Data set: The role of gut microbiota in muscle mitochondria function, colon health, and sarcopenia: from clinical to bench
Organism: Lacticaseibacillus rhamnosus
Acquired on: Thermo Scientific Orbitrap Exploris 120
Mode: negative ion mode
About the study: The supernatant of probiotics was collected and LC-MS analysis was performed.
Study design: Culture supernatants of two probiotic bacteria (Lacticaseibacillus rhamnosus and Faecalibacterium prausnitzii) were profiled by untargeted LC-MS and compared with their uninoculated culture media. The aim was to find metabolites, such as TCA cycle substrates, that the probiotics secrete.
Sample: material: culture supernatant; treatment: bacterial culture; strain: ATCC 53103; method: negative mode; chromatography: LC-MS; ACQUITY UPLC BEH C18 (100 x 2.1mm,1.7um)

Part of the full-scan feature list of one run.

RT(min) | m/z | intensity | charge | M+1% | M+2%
2.78 | 283.2 | 1.2e6 | - | - | -
2.78 | 175.0 | 1.1e6 | - | - | -
2.78 | 439.2 | 1.1e6 | 1 | 19 | -
2.78 | 332.2 | 1.1e6 | - | - | -
2.78 | 359.2 | 1.0e6 | - | - | -
2.78 | 395.2 | 9.3e5 | - | - | -
2.78 | 407.2 | 9.2e5 | - | - | -
2.78 | 448.2 | 7.7e5 | 1 | 24 | -
2.78 | 250.1 | 7.6e5 | - | - | -
2.78 | 369.2 | 6.2e5 | - | - | -
2.78 | 232.1 | 6.0e5 | - | - | -
2.78 | 351.2 | 5.9e5 | 1 | 26 | -
2.78 | 444.2 | 5.9e5 | - | - | -
2.78 | 472.2 | 5.2e5 | 1 | 32 | 26
2.78 | 252.1 | 4.5e5 | - | - | -
2.78 | 344.1 | 3.3e5 | - | - | -
2.78 | 244.1 | 3.2e5 | - | - | -
2.78 | 469.2 | 3.1e5 | - | - | -
2.78 | 295.1 | 3.0e5 | - | - | -
2.78 | 292.1 | 3.0e5 | - | - | -
2.78 | 214.1 | 3.0e5 | - | - | -
2.78 | 370.1 | 2.7e5 | - | - | -
2.78 | 428.2 | 2.6e5 | - | - | -
2.78 | 100.0 | 2.1e5 | - | - | -
2.78 | 498.3 | 2.0e5 | - | - | -
2.78 | 481.2 | 1.9e5 | - | - | -
2.78 | 406.2 | 1.8e5 | - | - | -
2.78 | 280.1 | 1.3e5 | - | - | -
2.78 | 555.3 | 1.2e5 | - | - | -
2.78 | 349.1 | 9.7e4 | - | - | -
2.78 | 404.2 | 5.8e4 | - | - | -
2.79 | 114.0 | 1.4e6 | - | - | -
2.79 | 269.1 | 1.3e6 | - | - | -
2.79 | 221.1 | 9.3e5 | - | - | -
2.79 | 231.1 | 7.4e5 | - | - | -
2.79 | 441.1 | 6.5e5 | - | - | -
2.79 | 261.1 | 5.9e5 | - | - | -
2.79 | 492.3 | 5.5e5 | 1 | 24 | -
2.79 | 253.1 | 5.4e5 | - | - | -
2.79 | 432.2 | 4.6e5 | - | - | -
2.79 | 256.1 | 4.5e5 | - | - | -
2.79 | 346.2 | 4.3e5 | - | - | -
2.79 | 294.1 | 4.1e5 | - | - | -
2.79 | 434.2 | 4.1e5 | - | - | -
2.79 | 257.1 | 3.9e5 | - | - | -
2.79 | 322.1 | 3.7e5 | - | - | -
2.79 | 129.0 | 3.5e5 | - | - | -
2.79 | 245.1 | 3.4e5 | - | - | -
2.79 | 471.2 | 3.2e5 | - | - | -
2.79 | 304.0 | 3.0e5 | - | - | -
2.79 | 365.1 | 3.0e5 | - | - | -
2.79 | 468.2 | 2.9e5 | - | - | -
2.79 | 364.2 | 2.6e5 | - | - | -
2.79 | 478.2 | 2.3e5 | - | - | -
2.79 | 189.0 | 2.3e5 | - | - | -
2.79 | 293.1 | 1.9e5 | - | - | -
2.79 | 290.1 | 1.5e5 | - | - | -
2.79 | 296.1 | 1.4e5 | - | - | -
2.79 | 371.2 | 1.2e5 | - | - | -
2.79 | 154.0 | 1.1e5 | - | - | -
2.79 | 401.2 | 9.6e4 | - | - | -
2.79 | 237.1 | 8.6e4 | - | - | -
2.80 | 172.1 | 1.5e6 | - | - | -
2.80 | 277.1 | 7.9e5 | 1 | 27 | -
2.80 | 465.2 | 5.7e5 | - | - | -
2.80 | 462.2 | 4.3e5 | - | - | -
2.80 | 418.1 | 3.9e5 | 1 | 28 | -
2.80 | 167.1 | 3.3e5 | - | - | -
2.80 | 421.1 | 3.2e5 | 1 | 29 | -
2.80 | 224.1 | 3.0e5 | - | - | -
2.80 | 366.2 | 2.2e5 | - | - | -
2.80 | 336.1 | 5.1e4 | - | - | -
2.81 | 623.3 | 8.1e5 | 1 | 35 | -
2.81 | 262.1 | 7.1e5 | - | - | -
2.81 | 445.2 | 1.0e5 | - | - | -
2.81 | 545.3 | 1.0e5 | - | - | -
2.81 | 579.2 | 4.3e4 | - | - | -
2.82 | 400.1 | 5.7e5 | - | - | -
2.82 | 356.1 | 2.9e5 | - | - | -
2.82 | 326.1 | 2.5e5 | - | - | -
2.82 | 297.2 | 1.1e5 | - | - | -
2.82 | 362.2 | 1.1e5 | - | - | -
2.82 | 319.1 | 9.3e4 | - | - | -
2.82 | 596.3 | 8.0e4 | - | - | -
2.83 | 255.2 | 6.4e5 | - | - | -
2.83 | 334.1 | 3.8e5 | - | - | -
2.83 | 515.2 | 3.0e5 | - | - | -
2.83 | 413.2 | 2.7e5 | - | - | -
2.83 | 719.4 | 7.7e4 | - | - | -
2.85 | 241.1 | 1.3e6 | - | - | -
2.85 | 389.2 | 1.3e6 | - | - | -
2.85 | 264.1 | 9.7e5 | - | - | -
2.85 | 328.2 | 9.6e5 | - | - | -
2.85 | 570.2 | 2.2e5 | - | - | -
2.85 | 526.3 | 1.5e5 | - | - | -
2.86 | 111.0 | 7.8e5 | - | - | -
2.86 | 524.3 | 4.4e5 | - | - | -
2.86 | 186.0 | 3.8e5 | - | - | -
2.86 | 485.1 | 2.4e5 | - | - | -
2.86 | 291.0 | 1.9e5 | - | - | -
2.86 | 387.1 | 1.8e5 | - | - | -
2.86 | 559.2 | 1.3e5 | - | - | -
2.86 | 331.1 | 5.9e4 | - | - | -
2.86 | 137.0 | 5.2e4 | - | - | -
2.86 | 139.0 | 4.1e4 | - | - | -
2.87 | 313.1 | 9.6e5 | - | - | -
2.87 | 74.0 | 8.7e5 | - | - | -
2.87 | 593.2 | 8.3e5 | - | - | -
2.87 | 395.1 | 7.0e5 | - | - | -
2.87 | 148.0 | 6.2e5 | - | - | -
2.87 | 451.2 | 4.7e5 | - | - | -
2.87 | 556.1 | 3.6e5 | - | - | -
2.87 | 145.0 | 1.5e5 | - | - | -
2.87 | 109.0 | 6.9e4 | - | - | -
2.88 | 142.1 | 1.3e6 | - | - | -
2.88 | 432.2 | 3.9e5 | - | - | -
2.88 | 195.1 | 3.4e5 | - | - | -
2.88 | 488.2 | 2.5e5 | - | - | -
2.88 | 616.3 | 1.0e5 | - | - | -
2.88 | 586.3 | 9.2e4 | - | - | -
2.89 | 347.1 | 1.2e6 | - | - | -
2.89 | 141.0 | 1.0e6 | - | - | -
2.89 | 323.1 | 7.8e5 | - | - | -
2.89 | 287.1 | 4.6e5 | - | - | -
2.89 | 377.2 | 2.5e5 | - | - | -
2.89 | 383.2 | 1.1e5 | - | - | -
2.89 | 386.1 | 1.0e5 | - | - | -
2.91 | 423.2 | 9.4e5 | - | - | -
2.91 | 438.2 | 8.6e5 | - | - | -
2.91 | 163.1 | 8.4e5 | - | - | -
2.91 | 352.1 | 7.3e5 | - | - | -
2.91 | 428.3 | 6.7e5 | - | - | -
2.91 | 397.2 | 6.7e5 | - | - | -
2.91 | 322.1 | 5.9e5 | - | - | -
2.91 | 525.2 | 5.8e5 | - | - | -
2.91 | 1098.6 | 5.4e5 | 1 | 75 | -
2.91 | 132.0 | 5.0e5 | - | - | -
2.91 | 295.1 | 3.6e5 | - | - | -
2.91 | 233.1 | 3.5e5 | - | - | -
2.91 | 267.1 | 2.7e5 | - | - | -
2.92 | 360.1 | 1.5e6 | - | - | -
2.92 | 383.2 | 1.5e6 | 1 | 21 | -
2.92 | 407.2 | 1.5e6 | - | - | -
2.92 | 350.1 | 1.3e6 | 1 | 17 | -
2.92 | 448.2 | 1.2e6 | 1 | 29 | -
2.92 | 282.1 | 9.8e5 | - | - | -
2.92 | 302.1 | 8.7e5 | - | - | -
2.92 | 316.1 | 8.7e5 | - | - | -
2.92 | 242.1 | 8.0e5 | - | - | -
2.92 | 420.2 | 7.9e5 | - | - | -
2.92 | 174.1 | 6.6e5 | - | - | -
2.92 | 324.1 | 6.5e5 | - | - | -
2.92 | 399.2 | 5.8e5 | - | - | -
2.92 | 508.3 | 4.4e5 | - | - | -
2.92 | 413.1 | 4.1e5 | - | - | -
2.92 | 565.3 | 3.5e5 | - | - | -
2.92 | 153.1 | 2.6e5 | - | - | -
2.92 | 348.2 | 2.1e5 | - | - | -
2.92 | 312.1 | 2.1e5 | - | - | -
2.92 | 190.1 | 1.9e5 | - | - | -
2.92 | 205.1 | 1.5e5 | - | - | -
2.93 | 468.3 | 1.5e6 | - | - | -
2.93 | 344.1 | 1.3e6 | - | - | -
2.93 | 359.2 | 1.1e6 | - | - | -
2.93 | 484.3 | 1.0e6 | 1 | 27 | -
2.93 | 185.1 | 9.0e5 | - | - | -
2.93 | 527.2 | 8.9e5 | - | - | -
2.93 | 581.3 | 8.7e5 | - | - | -
2.93 | 208.1 | 8.5e5 | - | - | -
2.93 | 373.2 | 7.8e5 | - | - | -
2.93 | 325.2 | 7.5e5 | - | - | -
2.93 | 563.3 | 4.6e5 | 1 | 29 | -
2.93 | 97.0 | 3.7e5 | - | - | -
2.93 | 473.2 | 3.5e5 | - | - | -
2.93 | 333.1 | 3.4e5 | - | - | -
2.93 | 458.3 | 2.6e5 | - | - | -
2.93 | 804.4 | 1.6e5 | - | - | -
2.95 | 400.2 | 1.3e6 | - | - | -
2.95 | 95.0 | 1.3e6 | - | - | -
2.95 | 337.1 | 1.2e6 | - | - | -
2.95 | 278.1 | 1.1e6 | 1 | 20 | -
2.95 | 378.2 | 1.0e6 | - | - | -
2.95 | 83.0 | 8.8e5 | - | - | -
2.95 | 228.1 | 5.9e5 | - | - | -
2.95 | 273.1 | 5.9e5 | - | - | -
2.95 | 599.3 | 4.8e5 | - | - | -
2.95 | 281.1 | 4.7e5 | - | - | -
2.95 | 166.1 | 4.6e5 | - | - | -
2.95 | 413.2 | 4.3e5 | - | - | -
2.95 | 396.1 | 4.0e5 | - | - | -
2.95 | 343.2 | 3.3e5 | - | - | -
2.95 | 504.2 | 2.9e5 | - | - | -
2.95 | 99.0 | 2.9e5 | - | - | -
2.95 | 589.3 | 2.5e5 | - | - | -
2.95 | 335.1 | 2.5e5 | - | - | -
2.95 | 419.2 | 2.2e5 | - | - | -
2.95 | 238.1 | 2.1e5 | - | - | -
2.95 | 457.2 | 1.9e5 | - | - | -
2.95 | 411.2 | 1.6e5 | - | - | -
2.95 | 763.4 | 1.5e5 | - | - | -
